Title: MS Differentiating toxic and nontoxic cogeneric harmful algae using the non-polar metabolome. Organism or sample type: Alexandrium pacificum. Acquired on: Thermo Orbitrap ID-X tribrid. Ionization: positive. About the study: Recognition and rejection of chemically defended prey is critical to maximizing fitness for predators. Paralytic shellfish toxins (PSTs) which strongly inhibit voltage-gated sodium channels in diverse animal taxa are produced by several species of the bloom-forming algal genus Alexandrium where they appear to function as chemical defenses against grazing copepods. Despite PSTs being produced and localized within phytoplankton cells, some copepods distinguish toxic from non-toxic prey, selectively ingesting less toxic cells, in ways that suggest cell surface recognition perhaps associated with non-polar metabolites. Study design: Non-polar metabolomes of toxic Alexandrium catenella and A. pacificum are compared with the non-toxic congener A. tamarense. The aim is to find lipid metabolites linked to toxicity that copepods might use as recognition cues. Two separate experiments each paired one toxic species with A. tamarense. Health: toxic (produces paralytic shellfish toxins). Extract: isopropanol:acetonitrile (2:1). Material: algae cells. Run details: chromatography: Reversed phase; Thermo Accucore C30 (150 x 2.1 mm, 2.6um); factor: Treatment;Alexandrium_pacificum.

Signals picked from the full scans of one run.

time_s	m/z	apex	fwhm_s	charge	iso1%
99	500.371	3.7e6	3	1	22
99	358.259	3.3e6	3	1	19
99	356.316	3.1e6	3	1	22
99	363.214	1.9e6	4	1	23
99	249.185	9.9e5	3	-	-
99	444.308	2.8e6	3	-	-
99	311.258	2.7e6	7	1	22
99	293.248	7.6e5	7	-	-
100	388.342	9.6e5	6	1	23
100	421.233	9.0e5	3	-	-
100	476.358	1.7e6	4	1	33
101	279.159	4.8e6	3	1	17
101	205.086	1.6e6	3	-	-
101	301.141	1.4e6	3	-	-
101	325.321	7.4e5	3	-	-
101	660.489	2.7e6	3	1	35
101	704.516	1.3e6	3	1	43
102	616.463	5.0e6	3	1	37
102	374.290	9.4e5	6	1	25
103	584.356	3.0e6	3	1	33
104	337.274	2.5e6	6	1	25
104	489.340	2.0e6	3	1	35
104	512.416	1.6e6	3	1	27
104	533.366	1.6e6	3	1	18
104	556.348	1.2e6	3	1	27
104	445.313	4.1e6	3	1	25
104	354.264	3.3e6	3	1	24
104	423.332	2.4e6	3	1	25
104	309.206	2.3e6	3	-	-
104	337.237	1.6e6	3	-	-
104	277.180	1.1e6	3	-	-
105	422.384	1.9e6	3	1	34
105	466.410	1.1e6	3	1	26
105	387.330	9.8e5	7	-	-
105	173.448	7.0e5	6	-	-
106	308.280	5.2e6	3	1	18
106	313.235	1.9e6	3	1	23
106	520.384	1.2e6	3	-	-
106	471.387	9.0e5	12	-	-
107	486.415	2.0e6	7	1	32
107	664.384	7.5e5	6	1	51
108	426.394	5.1e6	4	1	31
108	440.410	3.7e6	3	1	30
108	386.327	2.8e6	8	-	-
108	476.358	2.0e6	3	1	24
108	321.279	1.1e6	4	-	-
108	305.248	9.9e5	6	-	-
108	323.258	8.2e5	18	-	-
109	383.316	1.4e6	10	1	27
109	542.405	1.3e6	23	-	-
109	341.269	1.2e6	8	1	23
109	834.579	9.8e5	3	1	39
109	790.552	1.7e6	3	1	51
109	544.363	8.0e5	3	-	-
110	746.526	3.9e6	3	1	43
110	458.384	1.6e6	10	1	30
110	564.390	1.1e6	3	1	44
110	351.289	7.0e5	7	-	-
110	411.347	6.8e5	5	-	-
111	414.358	3.9e6	5	1	27
111	500.395	1.5e6	17	1	30
111	516.426	1.0e6	7	-	-
111	586.431	9.9e5	31	-	-
111	612.447	7.7e5	29	1	39
111	456.405	1.8e6	8	1	40
111	448.291	1.5e6	3	1	23
111	600.447	1.1e6	18	-	-
111	619.403	1.1e6	3	-	-
111	854.584	1.1e6	3	1	40
111	403.233	9.5e5	3	-	-
111	391.282	8.3e5	4	-	-
111	582.437	7.9e5	32	1	31
111	642.479	7.3e5	2	-	-
111	574.431	7.1e5	17	-	-
111	284.331	7.1e5	3	-	-
111	898.610	6.9e5	3	1	32
111	351.253	6.8e5	5	-	-
112	514.410	1.9e6	17	1	36
112	598.453	8.9e5	2	-	-
112	766.531	2.2e6	3	1	47
112	810.558	1.9e6	3	1	39
112	575.377	1.7e6	4	-	-
112	554.442	1.2e6	15	1	37
112	554.426	1.1e6	3	-	-
112	307.263	9.4e5	4	-	-
112	626.463	8.2e5	18	1	46
112	505.350	7.2e5	6	-	-
112	568.421	7.0e5	18	-	-
113	370.332	4.3e6	3	1	21
113	325.274	3.9e6	3	1	21
113	531.350	2.5e6	3	1	26
113	412.379	1.5e6	4	1	29
113	556.421	1.2e6	19	-	-
113	275.201	9.8e5	3	-	-
113	510.400	8.6e5	3	-	-
114	307.227	4.0e6	3	1	15
114	722.505	2.7e6	3	1	41
114	487.324	1.8e6	3	1	34
114	466.374	1.6e6	3	-	-
114	352.285	9.7e5	3	-	-
